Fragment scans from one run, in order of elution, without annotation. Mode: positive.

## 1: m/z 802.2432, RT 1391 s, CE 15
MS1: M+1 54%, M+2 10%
Dominant, over 50%: 534.173
Intermediate, 15 to 50%: 112.983 / 154.122 / 311.294 / 356.064 / 491.058 / 554.856 / 660.216 / 676.139 / 689.769 / 743.662 / 799.469
Minor, up to 15%: 121.100 / 296.842 / 350.755 / 353.200 / 357.063 / 373.246 / 397.308 / 398.759 / 439.844 / 450.771 / 535.111 / 559.396 / 659.491 / 742.449 / 756.997 / 774.658

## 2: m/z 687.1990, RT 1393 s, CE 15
Dominant, over 50%: 147.064 / 221.086 / 282.049 / 341.018 / 343.014 / 343.022 / 357.071 / 430.091 / 431.087 / 687.203
Intermediate, 15 to 50%: 148.067 / 207.031 / 208.033 / 223.080 / 266.999 / 268.001 / 269.000 / 281.050 / 283.047 / 326.983 / 341.011 / 342.015 / 343.007 / 345.009 / 358.070 / 402.985 / 429.082 / 432.091

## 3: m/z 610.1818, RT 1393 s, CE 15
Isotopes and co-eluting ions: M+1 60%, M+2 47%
Dominant, over 50%: 221.084 / 266.999 / 281.050 / 355.069 / 400.986
Intermediate, 15 to 50%: 268.000 / 282.051 / 326.964 / 356.073 / 357.071
Minor, up to 15%: 147.063 / 147.068 / 149.046 / 207.034 / 222.082 / 223.077 / 250.972 / 251.972 / 268.013 / 268.994 / 283.043 / 358.067 / 382.947 / 401.985 / 415.035 / 417.028 / 610.177 / 610.191

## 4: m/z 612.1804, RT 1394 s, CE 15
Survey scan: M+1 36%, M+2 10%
Dominant, over 50%: 221.084 / 267.000 / 268.001 / 269.002 / 355.071 / 356.067 / 357.071
Intermediate, 15 to 50%: 149.046 / 149.062 / 222.084 / 268.984 / 269.253 / 270.001 / 282.052 / 283.045 / 298.837 / 357.064 / 400.986 / 404.978
Minor, up to 15%: 112.896 / 163.153 / 281.054 / 326.965 / 357.150 / 410.861 / 418.045 / 491.049 / 505.106

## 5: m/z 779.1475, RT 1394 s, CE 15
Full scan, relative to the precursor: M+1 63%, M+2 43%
Dominant, over 50%: 779.151
Minor, up to 15%: 105.071 / 133.084 / 160.907 / 172.010 / 187.106 / 283.262 / 353.885 / 367.121 / 375.224 / 418.697 / 474.963 / 509.401 / 509.453 / 523.479 / 531.049 / 534.233 / 536.474 / 537.486 / 575.849 / 589.800 / 618.545 / 634.863 / 644.487 / 729.365 / 740.947 / 758.814 / 777.482

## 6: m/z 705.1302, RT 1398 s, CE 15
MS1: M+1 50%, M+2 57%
Dominant, over 50%: 705.128
Minor, up to 15%: 112.899 / 227.201 / 266.995 / 281.051 / 348.911 / 384.887 / 393.349 / 400.162 / 404.661 / 452.900 / 459.544 / 465.693 / 465.881 / 505.921 / 509.383 / 551.335 / 567.103 / 573.785 / 590.599 / 621.805 / 641.449 / 650.726 / 662.867 / 672.441 / 676.591 / 684.189 / 701.577

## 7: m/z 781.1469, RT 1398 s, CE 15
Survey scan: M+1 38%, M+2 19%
Dominant, over 50%: 781.142
Minor, up to 15%: 121.102 / 160.902 / 190.156 / 276.898 / 286.245 / 454.988 / 478.824 / 490.365 / 497.464 / 501.398 / 507.426 / 509.457 / 523.469 / 535.471 / 538.486 / 562.659 / 595.343 / 608.448 / 611.604 / 696.580 / 709.842 / 719.370 / 723.327 / 736.649 / 753.335 / 776.079 / 779.512

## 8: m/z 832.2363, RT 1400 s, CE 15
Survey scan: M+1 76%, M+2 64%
Dominant, over 50%: 281.051 / 355.069
Intermediate, 15 to 50%: 147.066 / 221.084 / 266.999 / 341.018 / 356.070 / 357.068 / 832.237
Minor, up to 15%: 149.045 / 207.036 / 222.087 / 223.083 / 267.998 / 282.053 / 283.046 / 324.986 / 326.967 / 327.964 / 342.019 / 400.981 / 415.031 / 415.042 / 416.036 / 429.088 / 503.108 / 504.107 / 773.173

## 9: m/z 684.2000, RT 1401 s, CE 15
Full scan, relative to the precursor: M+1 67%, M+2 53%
Dominant, over 50%: 341.016
Intermediate, 15 to 50%: 147.067 / 207.032 / 221.084 / 266.998 / 281.050 / 342.018 / 343.016 / 355.068 / 429.087 / 430.087 / 684.199
Minor, up to 15%: 149.046 / 208.033 / 222.086 / 223.066 / 267.996 / 282.052 / 324.985 / 326.981 / 344.018 / 356.063 / 356.076 / 357.070 / 400.984 / 401.992 / 402.973 / 431.084

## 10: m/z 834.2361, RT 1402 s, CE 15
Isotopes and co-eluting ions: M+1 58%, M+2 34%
Dominant, over 50%: 221.085 / 281.050 / 355.070 / 356.069 / 357.066
Intermediate, 15 to 50%: 147.068 / 207.032 / 222.085 / 266.997 / 282.052 / 283.049 / 341.017 / 342.021 / 356.076 / 834.243
Minor, up to 15%: 223.077 / 223.083 / 268.001 / 328.963 / 341.025 / 342.011 / 358.066 / 400.984 / 415.033 / 416.038 / 430.094 / 431.085 / 503.106

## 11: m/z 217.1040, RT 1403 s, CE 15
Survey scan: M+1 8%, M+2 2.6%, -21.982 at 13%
Dominant, over 50%: 107.064 / 124.113 / 163.085 / 173.108 / 199.112
Intermediate, 15 to 50%: 142.076 / 153.003 / 179.062 / 186.125

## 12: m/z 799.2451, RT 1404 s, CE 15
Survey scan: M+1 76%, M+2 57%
Dominant, over 50%: 171.909 / 184.025 / 184.074 / 222.930 / 361.159 / 421.275 / 490.197 / 502.320 / 517.452 / 585.412 / 610.217 / 685.488 / 710.978 / 724.562 / 774.672 / 778.369
Intermediate, 15 to 50%: 451.172 / 454.241 / 454.255 / 506.776 / 521.716 / 546.431 / 553.974 / 568.437 / 606.077 / 659.337 / 689.981 / 747.471

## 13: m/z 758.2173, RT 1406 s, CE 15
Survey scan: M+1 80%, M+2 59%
Dominant, over 50%: 281.051
Intermediate, 15 to 50%: 147.066 / 221.085 / 282.051 / 341.017 / 355.068 / 758.217
Minor, up to 15%: 149.044 / 207.029 / 207.036 / 267.000 / 283.045 / 283.052 / 324.983 / 326.960 / 326.967 / 342.016 / 343.014 / 355.074 / 356.070 / 415.032 / 415.040 / 416.038 / 429.087 / 430.089 / 503.103 / 504.104 / 505.101

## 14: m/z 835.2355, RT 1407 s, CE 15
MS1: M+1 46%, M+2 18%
Dominant, over 50%: 221.083 / 266.997 / 281.050 / 282.052 / 283.049 / 355.068 / 356.073
Intermediate, 15 to 50%: 149.047 / 207.033 / 209.028 / 222.079 / 222.086 / 223.081 / 223.089 / 224.077 / 268.997 / 284.049 / 341.020 / 342.019 / 343.014 / 344.022 / 356.064 / 357.063 / 357.071 / 358.067 / 417.032 / 431.085 / 835.232

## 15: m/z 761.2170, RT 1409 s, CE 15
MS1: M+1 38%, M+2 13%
Dominant, over 50%: 281.051 / 282.048 / 283.048
Intermediate, 15 to 50%: 147.065 / 207.031 / 209.026 / 212.242 / 221.082 / 222.085 / 327.966 / 341.016 / 342.018 / 343.017 / 344.018 / 431.081 / 505.106 / 761.212
Minor, up to 15%: 148.066 / 149.044 / 266.992 / 267.997 / 284.045 / 328.960 / 343.007 / 355.069 / 356.065 / 417.036 / 506.103

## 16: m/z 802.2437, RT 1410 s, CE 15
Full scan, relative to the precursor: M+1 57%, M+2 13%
Dominant, over 50%: 121.068 / 148.831 / 149.842 / 186.868 / 322.261 / 355.072 / 394.222 / 409.851 / 524.645 / 623.859 / 662.608 / 696.677 / 747.369 / 754.701
Intermediate, 15 to 50%: 112.896 / 190.773 / 248.977 / 250.965 / 286.774 / 361.242 / 421.328 / 603.469 / 624.775 / 641.593 / 654.797 / 663.448 / 778.441 / 792.612

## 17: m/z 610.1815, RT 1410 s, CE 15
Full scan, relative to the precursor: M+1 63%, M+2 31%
Dominant, over 50%: 221.084 / 266.999 / 281.051 / 355.068
Intermediate, 15 to 50%: 147.067 / 222.085 / 268.000 / 282.052 / 283.049 / 326.964 / 356.070 / 357.071 / 400.982 / 415.032
Minor, up to 15%: 148.061 / 148.065 / 205.055 / 250.970 / 260.945 / 266.018 / 268.998 / 322.797 / 324.309 / 357.660 / 386.948 / 401.983 / 402.979 / 489.050

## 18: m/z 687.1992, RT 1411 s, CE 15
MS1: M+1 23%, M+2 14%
Dominant, over 50%: 341.018 / 343.019 / 355.068 / 432.090
Intermediate, 15 to 50%: 147.066 / 207.035 / 208.033 / 209.028 / 221.081 / 221.089 / 222.083 / 266.997 / 267.022 / 281.048 / 326.986 / 342.018 / 343.009 / 344.011 / 344.022 / 356.065 / 357.071 / 429.094 / 431.079 / 431.088 / 687.200
Minor, up to 15%: 281.059 / 324.990 / 430.093

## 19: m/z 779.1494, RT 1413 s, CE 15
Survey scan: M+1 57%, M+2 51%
Dominant, over 50%: 779.145
Intermediate, 15 to 50%: 405.998
Minor, up to 15%: 127.108 / 187.114 / 198.227 / 237.219 / 264.267 / 273.132 / 294.846 / 323.654 / 343.363 / 389.038 / 474.503 / 487.108 / 492.740 / 506.105 / 509.450 / 509.462 / 625.948 / 661.217 / 668.155 / 670.694 / 676.484 / 683.881 / 708.794 / 740.355 / 742.338 / 749.726

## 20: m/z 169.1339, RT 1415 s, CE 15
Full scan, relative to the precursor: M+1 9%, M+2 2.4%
Dominant, over 50%: 126.046 / 169.132

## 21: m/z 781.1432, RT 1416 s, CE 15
Dominant, over 50%: 781.150
Intermediate, 15 to 50%: 509.451 / 781.135
Minor, up to 15%: 112.897 / 196.030 / 227.200 / 339.284 / 368.388 / 371.010 / 392.457 / 455.715 / 481.353 / 508.416 / 509.464 / 522.455 / 523.471 / 535.152 / 535.460 / 543.313 / 606.627 / 636.484 / 678.603 / 685.380 / 721.277 / 724.281 / 726.587 / 776.482 / 779.145

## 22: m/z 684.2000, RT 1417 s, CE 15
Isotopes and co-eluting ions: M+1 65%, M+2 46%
Dominant, over 50%: 341.017 / 429.086
Intermediate, 15 to 50%: 147.066 / 207.032 / 221.085 / 266.999 / 281.049 / 324.987 / 342.018 / 343.017 / 355.069 / 356.070 / 400.985 / 430.087 / 684.199
Minor, up to 15%: 148.066 / 149.046 / 208.030 / 209.030 / 222.083 / 223.081 / 225.042 / 268.001 / 283.047 / 357.063 / 357.072 / 401.983 / 431.084

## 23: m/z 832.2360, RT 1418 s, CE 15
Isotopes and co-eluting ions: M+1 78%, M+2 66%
Dominant, over 50%: 281.051 / 355.069
Intermediate, 15 to 50%: 221.085 / 266.999 / 341.017 / 356.070 / 357.066 / 415.036
Minor, up to 15%: 147.066 / 149.047 / 207.033 / 208.034 / 222.085 / 223.081 / 267.999 / 268.995 / 282.053 / 283.048 / 299.062 / 326.964 / 327.962 / 342.023 / 400.981 / 401.985 / 429.088 / 430.086 / 503.111 / 832.238

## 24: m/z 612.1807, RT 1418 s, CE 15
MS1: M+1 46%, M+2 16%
Dominant, over 50%: 268.001 / 355.063 / 357.067 / 402.979
Intermediate, 15 to 50%: 147.067 / 148.066 / 221.090 / 222.085 / 266.994 / 267.003 / 268.996 / 281.046 / 281.055 / 282.046 / 283.049 / 355.073 / 358.062 / 358.073 / 400.985 / 401.980 / 612.177
Minor, up to 15%: 208.030 / 221.084 / 359.061 / 401.986 / 403.978 / 430.328 / 550.040

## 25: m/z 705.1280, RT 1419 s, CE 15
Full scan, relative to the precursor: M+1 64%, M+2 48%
Dominant, over 50%: 705.127
Intermediate, 15 to 50%: 456.957
Minor, up to 15%: 112.896 / 112.970 / 119.085 / 175.189 / 176.878 / 192.221 / 263.076 / 270.793 / 271.152 / 302.350 / 392.292 / 395.396 / 425.373 / 434.984 / 442.359 / 496.268 / 586.449 / 600.217 / 631.513 / 663.539 / 676.472 / 679.168 / 680.545 / 686.569 / 686.901 / 687.427

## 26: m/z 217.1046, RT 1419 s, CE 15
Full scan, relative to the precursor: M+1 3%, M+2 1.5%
Dominant, over 50%: 133.079 / 177.138 / 180.947
Intermediate, 15 to 50%: 145.100 / 171.036 / 178.106 / 200.107

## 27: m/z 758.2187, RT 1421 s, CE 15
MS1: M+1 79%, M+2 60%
Dominant, over 50%: 281.050
Intermediate, 15 to 50%: 147.066 / 207.031 / 221.084 / 282.051 / 326.965 / 341.018
Minor, up to 15%: 149.045 / 208.033 / 222.085 / 265.018 / 266.999 / 283.046 / 299.061 / 326.974 / 327.963 / 342.019 / 343.014 / 355.069 / 356.068 / 415.034 / 416.035 / 417.032 / 429.086 / 430.092 / 503.107 / 504.106 / 758.223

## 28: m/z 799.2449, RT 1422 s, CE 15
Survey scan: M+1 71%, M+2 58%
Dominant, over 50%: 183.174 / 361.018 / 396.822 / 498.454 / 521.014 / 630.076 / 686.233 / 699.532 / 772.623
Intermediate, 15 to 50%: 107.084 / 110.063 / 121.077 / 178.853 / 184.076 / 201.103 / 224.106 / 415.036 / 488.692 / 504.102 / 519.420 / 554.614 / 573.487 / 663.229 / 681.693 / 724.018 / 741.092 / 772.574 / 773.628

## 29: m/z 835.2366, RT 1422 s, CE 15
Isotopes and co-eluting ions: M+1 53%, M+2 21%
Dominant, over 50%: 221.085 / 281.049 / 282.052 / 283.048 / 355.070 / 356.071 / 357.069
Intermediate, 15 to 50%: 147.066 / 207.031 / 223.077 / 256.087 / 266.998 / 268.001 / 268.997 / 326.963 / 328.959 / 341.009 / 342.018 / 343.012 / 356.063 / 358.066 / 402.975 / 418.032 / 835.226 / 835.245
Minor, up to 15%: 222.082 / 269.999 / 431.085

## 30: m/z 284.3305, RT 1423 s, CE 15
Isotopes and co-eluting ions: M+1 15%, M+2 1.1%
Dominant, over 50%: 284.332
Minor, up to 15%: 123.977 / 130.120 / 133.060 / 143.064 / 163.125 / 172.171 / 175.106 / 178.966 / 180.962 / 192.977 / 192.998 / 199.136 / 208.995 / 209.913 / 221.933 / 224.191 / 227.199 / 240.231 / 241.156 / 241.930 / 250.972 / 252.952 / 266.248 / 267.991 / 268.304 / 269.002 / 269.984

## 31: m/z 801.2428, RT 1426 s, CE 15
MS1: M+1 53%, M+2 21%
Dominant, over 50%: 135.121 / 184.074 / 185.958 / 551.748 / 658.790
Intermediate, 15 to 50%: 147.110 / 221.057 / 252.261 / 334.870 / 336.259 / 371.092 / 431.078 / 432.940 / 453.431 / 468.484 / 503.499 / 506.978 / 542.498 / 557.422 / 564.099 / 567.903 / 574.736 / 590.335 / 607.509 / 648.704 / 665.417 / 670.419 / 765.546

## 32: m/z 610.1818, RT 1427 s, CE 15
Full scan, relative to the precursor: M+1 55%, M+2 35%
Dominant, over 50%: 266.997 / 281.050 / 355.069
Intermediate, 15 to 50%: 147.066 / 221.086 / 356.068 / 357.075 / 400.983
Minor, up to 15%: 149.043 / 207.033 / 222.088 / 250.965 / 265.015 / 267.998 / 268.999 / 282.049 / 282.055 / 283.048 / 285.007 / 326.964 / 326.971 / 357.066 / 384.958 / 401.982 / 402.978 / 416.042 / 604.378 / 610.185

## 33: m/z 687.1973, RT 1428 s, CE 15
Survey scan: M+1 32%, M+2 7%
Dominant, over 50%: 266.998 / 341.019 / 342.019 / 343.014 / 357.067 / 431.092
Intermediate, 15 to 50%: 147.067 / 149.045 / 207.031 / 208.034 / 209.031 / 221.087 / 268.992 / 283.053 / 344.018 / 355.068 / 356.070 / 402.981 / 429.092 / 430.083 / 431.083 / 432.083
Minor, up to 15%: 222.085 / 223.080 / 269.001 / 281.054 / 431.100 / 687.194

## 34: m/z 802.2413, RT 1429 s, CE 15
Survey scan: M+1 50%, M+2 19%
Dominant, over 50%: 451.554 / 768.258
Intermediate, 15 to 50%: 112.895 / 144.926 / 181.031 / 184.077 / 208.100 / 228.159 / 237.148 / 255.290 / 291.900 / 365.241 / 371.082 / 388.410 / 403.235 / 463.754 / 495.836 / 533.451 / 557.211 / 561.299 / 620.784 / 639.868 / 677.647 / 739.380 / 743.312 / 760.905 / 766.282 / 767.481

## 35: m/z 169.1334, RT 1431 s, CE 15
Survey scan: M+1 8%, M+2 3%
Dominant, over 50%: 111.055 / 113.040 / 114.531
Intermediate, 15 to 50%: 102.495 / 131.265 / 152.060

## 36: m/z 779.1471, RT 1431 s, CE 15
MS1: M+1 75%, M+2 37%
Dominant, over 50%: 779.144
Minor, up to 15%: 176.876 / 176.880 / 219.214 / 294.229 / 310.827 / 343.022 / 410.401 / 413.438 / 453.093 / 483.165 / 520.187 / 523.462 / 532.421 / 550.488 / 570.176 / 579.533 / 587.566 / 605.344 / 614.997 / 617.316 / 618.553 / 699.127 / 701.950 / 708.590 / 725.420 / 732.424 / 772.990

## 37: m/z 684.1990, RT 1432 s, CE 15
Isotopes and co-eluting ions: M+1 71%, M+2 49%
Dominant, over 50%: 341.017
Intermediate, 15 to 50%: 147.065 / 207.032 / 221.084 / 266.998 / 281.052 / 342.017 / 343.017 / 355.070 / 429.087 / 430.086 / 684.201
Minor, up to 15%: 149.046 / 208.031 / 222.087 / 223.080 / 265.018 / 267.998 / 281.044 / 282.051 / 324.983 / 325.985 / 356.068 / 357.070 / 400.975 / 400.985 / 401.983 / 431.083

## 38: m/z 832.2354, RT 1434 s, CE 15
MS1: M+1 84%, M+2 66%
Dominant, over 50%: 281.050 / 355.069
Intermediate, 15 to 50%: 207.031 / 221.084 / 266.999 / 341.018 / 356.065 / 356.072 / 832.237
Minor, up to 15%: 147.066 / 149.046 / 222.085 / 268.002 / 268.995 / 282.050 / 283.047 / 285.008 / 341.009 / 342.016 / 343.014 / 357.065 / 400.984 / 415.032 / 415.043 / 416.034 / 417.034 / 429.088 / 489.051

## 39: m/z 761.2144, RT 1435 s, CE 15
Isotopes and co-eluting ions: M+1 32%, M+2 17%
Dominant, over 50%: 281.049 / 283.048
Intermediate, 15 to 50%: 147.065 / 207.033 / 282.051 / 341.016 / 342.016 / 343.013 / 355.068 / 416.039
Minor, up to 15%: 149.044 / 221.079 / 221.087 / 222.085 / 267.998 / 284.045 / 284.054 / 326.964 / 327.987 / 328.965 / 341.025 / 344.014 / 357.067 / 430.087 / 431.088 / 504.105 / 505.103 / 761.212

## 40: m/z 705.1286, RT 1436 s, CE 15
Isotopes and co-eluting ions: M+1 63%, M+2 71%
Dominant, over 50%: 705.135
Intermediate, 15 to 50%: 137.135 / 161.062 / 393.316 / 607.199 / 649.653 / 680.585
Minor, up to 15%: 101.023 / 112.898 / 267.192 / 313.270 / 350.981 / 374.150 / 374.831 / 382.720 / 397.271 / 406.150 / 415.033 / 451.344 / 479.192 / 498.391 / 520.652 / 523.170 / 524.987 / 526.331 / 609.283 / 638.363 / 678.558

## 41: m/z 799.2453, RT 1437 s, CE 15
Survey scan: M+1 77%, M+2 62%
Dominant, over 50%: 150.148 / 198.102 / 283.023 / 297.181 / 309.050 / 347.130 / 351.841 / 397.487 / 417.896 / 424.264 / 454.974 / 473.370 / 489.500 / 533.538 / 547.265 / 592.993 / 605.945 / 612.783 / 630.653 / 639.315 / 659.507 / 669.864 / 677.523 / 697.230 / 703.137 / 750.514 / 780.888 / 799.244

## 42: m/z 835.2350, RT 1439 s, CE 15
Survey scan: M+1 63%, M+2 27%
Dominant, over 50%: 221.084 / 281.051 / 355.068 / 357.066
Intermediate, 15 to 50%: 147.067 / 207.033 / 222.081 / 223.084 / 266.999 / 267.997 / 268.996 / 281.044 / 282.052 / 283.044 / 284.047 / 328.962 / 356.067 / 358.067 / 430.087 / 835.226
Minor, up to 15%: 224.085 / 282.044 / 327.959 / 341.012 / 342.010 / 400.984 / 401.984 / 431.088

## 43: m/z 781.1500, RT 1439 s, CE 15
Dominant, over 50%: 781.144
Intermediate, 15 to 50%: 480.507 / 705.314
Minor, up to 15%: 135.120 / 139.112 / 174.786 / 199.165 / 227.129 / 350.762 / 361.238 / 367.109 / 381.366 / 382.877 / 424.915 / 496.440 / 523.465 / 527.289 / 537.481 / 538.733 / 578.826 / 602.574 / 614.847 / 619.733 / 637.349 / 649.432 / 657.237 / 723.532 / 779.160

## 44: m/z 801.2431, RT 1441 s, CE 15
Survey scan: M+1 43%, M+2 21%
Dominant, over 50%: 221.851 / 624.345 / 738.729 / 791.771
Intermediate, 15 to 50%: 112.897 / 175.032 / 292.169 / 333.080 / 337.744 / 502.563 / 524.855 / 527.746 / 547.582 / 564.660 / 613.715 / 616.479 / 622.184 / 626.290 / 640.267 / 647.251 / 663.438 / 681.520 / 704.212 / 704.506 / 726.062 / 770.400 / 774.547 / 793.190

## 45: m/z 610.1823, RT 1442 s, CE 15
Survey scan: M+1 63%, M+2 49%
Dominant, over 50%: 266.999 / 355.070
Intermediate, 15 to 50%: 221.081 / 221.085 / 281.049 / 356.069 / 357.067 / 400.980
Minor, up to 15%: 147.062 / 147.068 / 207.032 / 222.088 / 223.082 / 250.970 / 265.021 / 267.999 / 269.000 / 269.995 / 282.049 / 283.047 / 284.060 / 287.007 / 326.965 / 326.974 / 327.960 / 384.946 / 402.981 / 610.176

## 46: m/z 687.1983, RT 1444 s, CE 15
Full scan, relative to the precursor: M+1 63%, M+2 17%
Dominant, over 50%: 221.085 / 342.017 / 343.015 / 357.067 / 431.084
Intermediate, 15 to 50%: 147.066 / 209.029 / 223.080 / 266.997 / 281.049 / 282.049 / 324.992 / 326.979 / 341.014 / 341.022 / 344.011 / 344.021 / 355.064 / 356.072 / 358.068 / 361.022 / 402.985 / 430.090 / 432.087
Minor, up to 15%: 209.014 / 222.086 / 268.992 / 687.197

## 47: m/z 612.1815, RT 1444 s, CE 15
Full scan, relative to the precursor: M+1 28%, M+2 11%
Dominant, over 50%: 266.999 / 268.996 / 356.069 / 357.069
Intermediate, 15 to 50%: 149.062 / 221.081 / 221.086 / 222.081 / 267.996 / 281.052 / 282.051 / 355.066 / 402.990 / 440.757
Minor, up to 15%: 147.067 / 148.069 / 149.043 / 222.088 / 281.042 / 283.353 / 285.009 / 359.080 / 370.231 / 374.130 / 401.990 / 417.041 / 508.396 / 533.348

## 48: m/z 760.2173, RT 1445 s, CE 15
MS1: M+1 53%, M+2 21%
Dominant, over 50%: 281.051 / 282.051
Intermediate, 15 to 50%: 147.066 / 207.032 / 221.085 / 283.049 / 341.017 / 342.018 / 343.014 / 355.072 / 505.103 / 760.215
Minor, up to 15%: 149.047 / 208.034 / 222.083 / 266.999 / 268.000 / 283.042 / 326.960 / 328.958 / 356.073 / 415.034 / 416.039 / 417.034 / 429.086 / 430.084 / 503.104 / 504.104

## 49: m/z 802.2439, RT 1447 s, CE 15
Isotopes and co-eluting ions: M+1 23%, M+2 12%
Dominant, over 50%: 160.087 / 273.789 / 294.231 / 332.221 / 337.262 / 425.290 / 433.313 / 665.419
Intermediate, 15 to 50%: 148.075 / 256.827 / 314.276 / 322.776 / 344.756 / 418.663 / 445.120 / 472.722 / 472.950 / 510.460 / 512.381 / 526.622 / 553.416 / 602.631 / 621.790 / 635.239 / 672.986 / 740.223 / 747.162 / 762.949

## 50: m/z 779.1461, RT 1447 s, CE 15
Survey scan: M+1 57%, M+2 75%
Dominant, over 50%: 779.148
Minor, up to 15%: 194.041 / 223.194 / 232.177 / 266.124 / 284.233 / 345.915 / 356.060 / 413.339 / 423.493 / 447.106 / 458.696 / 481.429 / 484.449 / 500.835 / 524.514 / 537.475 / 564.758 / 572.882 / 660.528 / 674.472 / 732.567 / 733.668 / 743.468 / 754.122 / 762.213 / 762.451 / 763.751

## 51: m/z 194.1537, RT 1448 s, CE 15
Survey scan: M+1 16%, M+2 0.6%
Dominant, over 50%: 137.083 / 138.094 / 151.110 / 152.133 / 164.110 / 179.128 / 179.155
Intermediate, 15 to 50%: 102.927 / 115.953 / 123.089 / 124.113 / 133.076 / 136.016 / 137.117 / 139.123 / 149.106 / 162.054 / 162.092 / 163.122 / 177.106 / 177.117 / 178.126 / 194.152

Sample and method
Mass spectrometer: Waters SYNAPT G2-S
